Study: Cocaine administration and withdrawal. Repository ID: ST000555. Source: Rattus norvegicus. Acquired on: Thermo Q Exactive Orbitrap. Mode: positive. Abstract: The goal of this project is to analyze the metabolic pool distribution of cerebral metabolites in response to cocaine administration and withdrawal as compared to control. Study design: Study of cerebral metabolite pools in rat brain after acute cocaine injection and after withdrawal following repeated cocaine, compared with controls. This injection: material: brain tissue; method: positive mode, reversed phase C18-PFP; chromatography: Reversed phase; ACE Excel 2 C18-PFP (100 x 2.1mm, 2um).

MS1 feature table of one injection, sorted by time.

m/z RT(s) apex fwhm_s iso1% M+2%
180.2 96 6.6e5 2 - -
288.1 97 2.7e5 2 14 -
371.1 98 2.2e5 2 23 -
285.0 98 2.6e5 2 14 -
96.0 99 1.8e5 7 - -
210.1 99 1.5e5 2 - -
168.2 99 1.3e5 3 - -
183.1 100 2.8e5 2 16 -
198.1 101 3.1e5 2 17 -
285.1 101 2.2e5 2 15 -
96.2 103 2.1e5 2 - -
209.1 104 4.2e6 2 11 1
133.1 104 1.5e5 2 - -
298.0 105 1.6e5 2 16 -
249.1 106 1.7e5 2 - -
413.9 111 1.9e5 2 22 -
239.1 111 1.3e5 2 17 -
360.2 111 2.0e5 2 - -
174.1 112 2.3e7 2 8 1
347.0 112 7.4e5 2 12 2
172.3 112 1.3e5 2 - -
247.2 112 3.7e5 2 15 -
338.9 112 1.9e5 2 24 -
166.1 113 2.3e7 2 9 1
330.8 113 7.6e5 2 19 -
330.2 113 1.9e5 3 - -
120.2 113 1.3e5 2 - -
225.2 113 1.3e5 2 - -
198.1 114 4.1e6 2 10 1
362.6 114 2.7e5 1 18 -
277.1 114 2.1e5 2 20 -
311.1 114 1.3e5 2 24 -
95.6 114 1.3e5 5 - -
328.1 115 1.3e6 3 17 -
360.1 115 1.7e5 2 - -
210.1 118 1.1e5 2 - -
519.9 118 6.1e5 2 30 8
269.1 118 1.6e6 2 15 6
196.1 118 5.4e5 2 12 -
212.1 118 1.4e5 2 - -
133.1 120 2.3e5 2 - -
150.1 120 2.1e5 2 - -
438.7 121 3.1e5 1 12 -
594.0 121 1.2e5 2 28 10
220.2 122 3.4e6 2 11 2
460.9 122 1.5e5 3 20 18
384.1 122 2.3e5 2 27 7
358.0 123 1.7e6 2 19 4
374.9 123 1.1e6 2 16 4
714.9 123 5.0e5 2 - -
357.4 123 1.9e5 3 - -
316.3 123 1.7e5 2 22 -
374.3 124 1.2e5 4 - -
342.0 124 1.1e5 2 27 10
189.1 125 1.6e5 2 15 -
212.1 125 1.5e5 2 - -
418.1 125 1.2e5 3 - -
238.2 127 1.6e5 2 - -
403.2 128 1.9e5 3 20 -
357.9 129 2.4e5 2 18 -
162.1 129 3.2e5 2 - -
96.1 130 3.3e5 9 - -
367.1 132 7.8e5 2 24 5
210.2 133 1.6e7 2 13 2
209.2 133 1.4e6 2 - -
196.2 133 6.6e5 2 13 -
419.0 133 6.1e5 2 26 7
405.0 133 3.6e5 1 20 6
418.2 133 2.5e5 2 - -
413.9 133 5.1e5 2 24 -
399.9 133 2.4e5 2 27 -
205.1 134 3.5e7 2 11 1
408.9 134 2.3e6 2 24 4
408.3 134 3.2e5 2 - -
288.3 134 2.3e5 2 16 -
188.2 134 1.6e5 2 - -
817.9 134 1.3e5 2 - -
281.2 134 1.3e5 2 - -
256.1 135 5.2e5 2 12 -
316.2 138 1.4e5 2 22 -
459.6 138 3.5e5 3 - -
612.3 138 1.9e5 3 - -
367.9 138 1.5e5 3 - -
482.0 139 3.8e5 2 3 5
130.2 141 1.9e6 2 10 -
527.0 146 1.1e5 3 18 -
267.1 147 1.3e5 2 20 11
813.0 147 1.2e5 2 47 -
413.0 147 1.5e5 2 21 -
375.1 147 1.3e5 2 21 -
300.1 148 4.9e5 2 18 -
114.2 148 3.7e5 3 14 -
224.1 148 4.2e5 2 15 -
240.9 148 1.8e5 2 13 -
261.2 149 2.2e5 2 - -
354.1 149 3.7e5 2 15 9
480.9 150 1.9e5 3 11 -
227.2 151 4.0e5 18 15 -
197.1 152 8.2e5 2 - -
198.1 152 2.6e5 2 - -
